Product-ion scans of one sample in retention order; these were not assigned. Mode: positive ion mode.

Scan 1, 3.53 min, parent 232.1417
92.0626 (52), 146.0599 (189), 147.0685 (238), 147.1628 (70), 148.0647 (65), 159.0741 (74), 160.0683 (52), 175.0638 (999), 176.0683 (150), 183.7896 (150), 186.0605 (47), 188.0743 (119), 189.0721 (83), 230.1541 (88)

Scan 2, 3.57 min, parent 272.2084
85.0994 (90), 134.9404 (135), 152.1375 (69), 159.0686 (411), 160.0723 (152), 162.0549 (142), 168.0835 (149), 168.9211 (128), 171.0735 (104), 172.0825 (173), 173.9534 (104), 174.0795 (135), 175.0648 (156), 176.0783 (100), 178.0460 (73), 184.0853 (256), 185.0849 (467), 186.0947 (239), 187.0969 (114), 197.1948 (69), 200.0776 (128), 202.0892 (93), 221.0772 (86), 263.0864 (66), 270.1831 (999)

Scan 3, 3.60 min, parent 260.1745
130.0689 (53), 146.0619 (195), 147.0682 (179), 158.0592 (103), 159.0706 (610), 160.0711 (43), 162.0555 (135), 163.0589 (75), 172.0759 (232), 173.0805 (67), 174.0610 (45), 175.0638 (999), 176.0692 (151), 183.0721 (68), 184.0774 (68), 186.0899 (242), 187.0948 (107), 188.0724 (151), 198.0923 (75), 200.1122 (45), 212.1097 (49), 214.1284 (42), 258.1517 (59)

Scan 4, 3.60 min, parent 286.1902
129.0603 (199), 144.0863 (158), 146.0593 (526), 156.0857 (169), 159.0710 (976), 160.0760 (468), 168.0689 (175), 172.0793 (146), 173.0885 (146), 175.0599 (257), 179.0594 (187), 180.0929 (187), 182.0587 (158), 184.0741 (818), 187.0532 (228), 188.0705 (415), 196.0774 (140), 197.0873 (216), 198.0899 (999), 201.0713 (164), 211.0898 (152), 214.1289 (158), 241.1498 (146), 244.1682 (146), 245.1453 (169), 258.1472 (164), 270.1880 (696), 284.1695 (158)

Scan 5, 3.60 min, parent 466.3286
76.0352 (114), 81.0678 (111), 107.0901 (158), 135.1181 (108), 138.0830 (118), 145.1024 (99), 152.1059 (96), 157.1011 (213), 158.0804 (309), 171.1151 (192), 173.0814 (124), 175.1575 (105), 177.1250 (121), 199.1474 (421), 210.1186 (182), 213.1639 (170), 237.1581 (108), 239.0780 (105), 241.1971 (173), 253.1941 (111), 269.1838 (121), 295.2458 (167), 319.2519 (374), 337.2583 (999), 338.2586 (161), 412.2812 (854), 413.2942 (315), 455.4823 (105)

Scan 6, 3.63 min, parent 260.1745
146.0602 (109), 147.0680 (131), 158.0619 (125), 159.0694 (571), 160.0718 (89), 162.0587 (107), 172.0781 (223), 173.0825 (40), 175.0646 (999), 176.0679 (64), 184.0736 (100), 186.0894 (143), 188.0700 (143), 189.0783 (50), 198.0938 (103), 258.1535 (84)

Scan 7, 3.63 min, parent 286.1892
112.0579 (209), 116.0466 (122), 127.1128 (157), 130.0616 (227), 132.0463 (139), 144.0405 (139), 146.0585 (337), 159.0683 (923), 160.0777 (383), 162.0580 (476), 169.0869 (197), 172.0796 (424), 175.0624 (453), 180.0760 (209), 183.0582 (273), 184.0796 (302), 186.0865 (563), 188.0752 (256), 198.0888 (930), 199.0969 (348), 200.1036 (238), 201.0750 (168), 213.1137 (122), 226.1263 (122), 240.1415 (174), 269.1693 (128), 270.1903 (999), 284.1590 (180)

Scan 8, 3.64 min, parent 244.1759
77.0390 (54), 95.0527 (54), 108.0859 (61), 118.0671 (93), 140.0373 (44), 145.0520 (56), 146.0603 (378), 147.0762 (49), 158.0572 (126), 159.0683 (999), 160.0767 (44), 162.0585 (54), 172.0758 (532), 173.0860 (56), 174.0880 (70), 175.0649 (287), 184.0789 (196), 185.0826 (117), 186.0890 (191), 187.0621 (93), 188.0747 (133), 198.0909 (56), 202.0397 (44), 212.1137 (68), 214.0825 (65), 242.1554 (250)

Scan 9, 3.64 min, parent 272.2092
129.0749 (45), 134.0608 (55), 143.0935 (64), 146.0594 (50), 159.0676 (806), 168.0773 (46), 170.0638 (57), 172.0773 (585), 173.0803 (125), 175.0666 (180), 184.0736 (282), 185.0818 (359), 186.0848 (95), 187.0663 (73), 189.0725 (96), 199.1059 (43), 202.1042 (43), 256.1694 (41), 270.1870 (999)

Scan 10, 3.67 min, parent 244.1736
146.0616 (42), 158.0592 (51), 159.0705 (871), 160.0714 (60), 162.0557 (60), 172.0770 (62), 173.0843 (42), 175.0665 (134), 184.0759 (151), 186.0597 (95), 242.1541 (124), 244.1712 (999)

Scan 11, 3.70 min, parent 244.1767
147.0752 (45), 158.0567 (95), 159.0689 (999), 160.0775 (145), 161.0783 (47), 162.0531 (103), 172.0786 (411), 173.0824 (100), 175.0658 (109), 176.0616 (42), 177.0525 (51), 184.0753 (113), 185.0834 (130), 186.0887 (113), 189.0814 (44), 212.1286 (45), 226.1391 (41), 242.1523 (234)

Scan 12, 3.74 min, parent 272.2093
143.0707 (60), 148.0847 (79), 158.0591 (53), 159.0691 (486), 160.0768 (101), 167.0708 (62), 168.0826 (90), 170.0665 (62), 172.0780 (409), 173.0868 (101), 174.0797 (60), 175.0592 (137), 183.0650 (41), 184.0781 (774), 185.0842 (178), 186.0937 (154), 198.0920 (120), 200.1189 (68), 213.1138 (53), 242.1609 (43), 270.1865 (999)

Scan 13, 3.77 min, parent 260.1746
130.0670 (58), 144.0453 (48), 146.0632 (98), 147.0678 (147), 158.0611 (171), 159.0693 (999), 160.0725 (97), 162.0567 (243), 163.0593 (68), 172.0784 (255), 173.0842 (51), 175.0646 (705), 176.0689 (88), 184.0757 (81), 186.0921 (285), 188.0731 (99), 198.0916 (51), 200.1074 (42), 214.1259 (56)

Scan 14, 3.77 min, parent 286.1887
108.0861 (117), 120.0704 (146), 128.0562 (128), 149.0405 (121), 156.0836 (242), 158.0564 (154), 159.0716 (933), 160.0770 (146), 167.0627 (132), 168.0819 (121), 172.0789 (703), 175.0641 (340), 176.0771 (190), 182.1006 (117), 183.0738 (172), 184.0791 (615), 185.0839 (124), 186.0932 (505), 187.0886 (143), 196.0735 (121), 198.0932 (816), 199.0903 (231), 200.0698 (143), 210.0915 (139), 213.1141 (165), 227.1271 (121), 268.1740 (124), 270.1858 (999)

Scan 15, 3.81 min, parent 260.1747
144.0490 (50), 146.0640 (53), 147.0699 (72), 158.0633 (117), 159.0698 (999), 160.0736 (104), 162.0571 (282), 163.0612 (48), 172.0791 (319), 173.0835 (47), 175.0639 (401), 176.0703 (106), 184.0747 (47), 186.0934 (411), 188.0752 (94), 189.0836 (44), 258.1528 (73)

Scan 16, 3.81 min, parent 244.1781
105.0400 (57), 120.0497 (70), 147.0709 (46), 158.0596 (113), 159.0701 (999), 160.0753 (182), 168.0697 (71), 172.0787 (105), 173.0834 (165), 175.0642 (424), 182.0838 (40), 184.0849 (105), 185.0844 (62), 186.0668 (99), 187.0628 (42), 195.0533 (54), 242.1598 (203)

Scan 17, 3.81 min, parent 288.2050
105.0400 (43), 144.0455 (53), 147.0634 (96), 148.0726 (55), 158.0627 (92), 159.0690 (488), 160.0778 (114), 162.0600 (87), 172.0783 (177), 175.0642 (97), 176.0743 (57), 183.0767 (65), 184.0782 (169), 185.0827 (134), 186.0816 (63), 187.0890 (61), 188.0705 (101), 197.0882 (49), 198.0940 (334), 199.0962 (107), 202.1069 (63), 212.1054 (57), 214.1155 (51), 269.1777 (50), 270.1880 (999), 271.1887 (303), 272.1976 (63), 286.1841 (548)

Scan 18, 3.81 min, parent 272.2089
143.0712 (75), 146.0600 (96), 159.0705 (588), 160.0751 (135), 168.0854 (42), 172.0799 (220), 173.0801 (123), 174.0635 (67), 183.0739 (40), 184.0769 (962), 185.0852 (285), 186.0895 (106), 198.0921 (53), 203.1019 (43), 261.2196 (40), 270.1878 (999)

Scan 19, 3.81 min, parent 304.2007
133.0448 (65), 144.0411 (58), 146.0600 (118), 147.0631 (58), 156.0865 (53), 157.0914 (48), 159.0672 (94), 161.0870 (74), 162.0592 (166), 175.0656 (274), 176.0669 (108), 184.0760 (53), 188.0755 (74), 198.0734 (65), 199.1337 (50), 201.0722 (60), 214.0927 (86), 216.0744 (103), 219.0736 (67), 228.1134 (89), 236.1294 (77), 248.9836 (70), 256.1859 (67), 268.1882 (58), 286.1836 (999), 287.1905 (228), 302.1423 (70), 304.1963 (106)

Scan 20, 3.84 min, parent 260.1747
130.0676 (50), 144.0457 (41), 146.0616 (72), 147.0704 (108), 158.0618 (148), 159.0705 (999), 160.0742 (127), 162.0578 (221), 163.0568 (46), 172.0782 (327), 173.0835 (63), 175.0644 (520), 176.0689 (111), 184.0777 (80), 186.0923 (300), 187.0947 (64), 188.0726 (97), 198.0929 (64), 200.1078 (51), 258.1555 (44)

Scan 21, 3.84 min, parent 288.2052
130.0647 (46), 158.0613 (180), 159.0708 (663), 160.0786 (166), 162.0552 (126), 172.0794 (133), 173.0873 (48), 175.0670 (157), 182.0925 (49), 183.0704 (109), 184.0761 (164), 185.0839 (105), 186.0642 (120), 188.0740 (94), 198.0952 (213), 199.0988 (100), 212.1109 (43), 270.1889 (999), 271.1882 (129), 286.1830 (368)

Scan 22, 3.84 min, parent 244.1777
115.0605 (41), 130.0623 (64), 131.0746 (41), 146.0601 (83), 158.0677 (113), 159.0697 (999), 160.0765 (243), 164.0289 (44), 172.0757 (88), 173.0895 (68), 175.0673 (183), 178.0469 (59), 184.0696 (198), 185.0824 (159), 186.0565 (135), 188.0710 (41), 198.0980 (86), 200.0772 (61), 209.1047 (49), 240.1426 (71), 242.1533 (394)

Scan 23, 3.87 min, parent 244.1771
146.0596 (42), 156.0781 (43), 158.0591 (68), 159.0695 (999), 160.0746 (58), 172.0780 (301), 173.0818 (96), 175.0605 (154), 176.0701 (49), 184.0781 (225), 185.0828 (80), 186.0605 (87), 242.1582 (102)

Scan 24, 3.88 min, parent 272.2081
129.0678 (88), 145.0522 (62), 159.0682 (999), 160.0742 (113), 168.0820 (70), 172.0775 (455), 173.0906 (74), 175.0617 (106), 178.0528 (63), 184.0767 (946), 185.0825 (423), 186.0894 (143), 187.0956 (67), 188.0715 (77), 189.0727 (45), 198.0885 (45), 201.0717 (41), 202.0911 (73), 255.0947 (44), 270.1880 (946)

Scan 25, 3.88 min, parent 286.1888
130.0691 (82), 146.0585 (162), 154.0620 (90), 158.0642 (317), 159.0685 (999), 160.0761 (103), 162.0616 (268), 172.0757 (361), 174.0533 (98), 175.0647 (443), 176.0701 (131), 182.0832 (85), 183.0714 (183), 184.0810 (410), 185.0800 (263), 186.0789 (258), 187.0607 (142), 188.0696 (178), 196.0747 (93), 198.0915 (755), 200.0874 (118), 201.0807 (82), 202.0788 (88), 212.1102 (188), 226.1257 (136), 240.2307 (82), 255.1558 (90), 270.1917 (201)

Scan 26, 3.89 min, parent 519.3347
258.1516 (366), 259.1534 (73), 260.1672 (999), 261.1705 (178)

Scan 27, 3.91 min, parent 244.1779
130.0690 (42), 159.0690 (999), 160.0698 (215), 168.0838 (78), 172.0778 (511), 173.0805 (64), 175.0682 (66), 184.0762 (872), 185.0826 (552), 186.0832 (200), 198.0943 (61), 242.1552 (570)

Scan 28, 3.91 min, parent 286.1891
118.0671 (77), 132.0464 (192), 146.0588 (172), 158.0615 (352), 159.0701 (899), 160.0754 (209), 162.0546 (204), 167.0738 (74), 172.0803 (243), 174.0523 (109), 175.0644 (999), 183.0716 (320), 184.0805 (327), 185.0829 (218), 186.0871 (339), 188.0695 (181), 189.0813 (104), 195.0704 (81), 198.0924 (809), 199.0772 (83), 201.0805 (153), 202.0851 (86), 211.0901 (83), 212.1100 (93), 214.1108 (83), 225.1044 (74), 226.1212 (153), 284.1692 (93)

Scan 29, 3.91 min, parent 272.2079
101.0222 (44), 146.0681 (78), 158.0648 (48), 159.0678 (912), 160.0769 (146), 168.0821 (99), 170.0581 (58), 172.0773 (461), 173.0803 (53), 175.0668 (120), 184.0759 (634), 185.0839 (354), 186.0899 (196), 187.0949 (74), 188.0660 (71), 198.0901 (154), 199.1028 (47), 212.1379 (59), 214.1150 (47), 270.1871 (999)

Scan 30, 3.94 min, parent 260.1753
130.0665 (54), 146.0613 (156), 147.0687 (171), 158.0620 (114), 159.0694 (661), 160.0729 (62), 162.0557 (145), 172.0775 (152), 173.0834 (45), 175.0640 (999), 176.0691 (104), 186.0924 (236), 188.0727 (169), 189.0770 (43)

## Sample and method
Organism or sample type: Pseudomonas aeruginosa
MS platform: microTOF LC
Preparation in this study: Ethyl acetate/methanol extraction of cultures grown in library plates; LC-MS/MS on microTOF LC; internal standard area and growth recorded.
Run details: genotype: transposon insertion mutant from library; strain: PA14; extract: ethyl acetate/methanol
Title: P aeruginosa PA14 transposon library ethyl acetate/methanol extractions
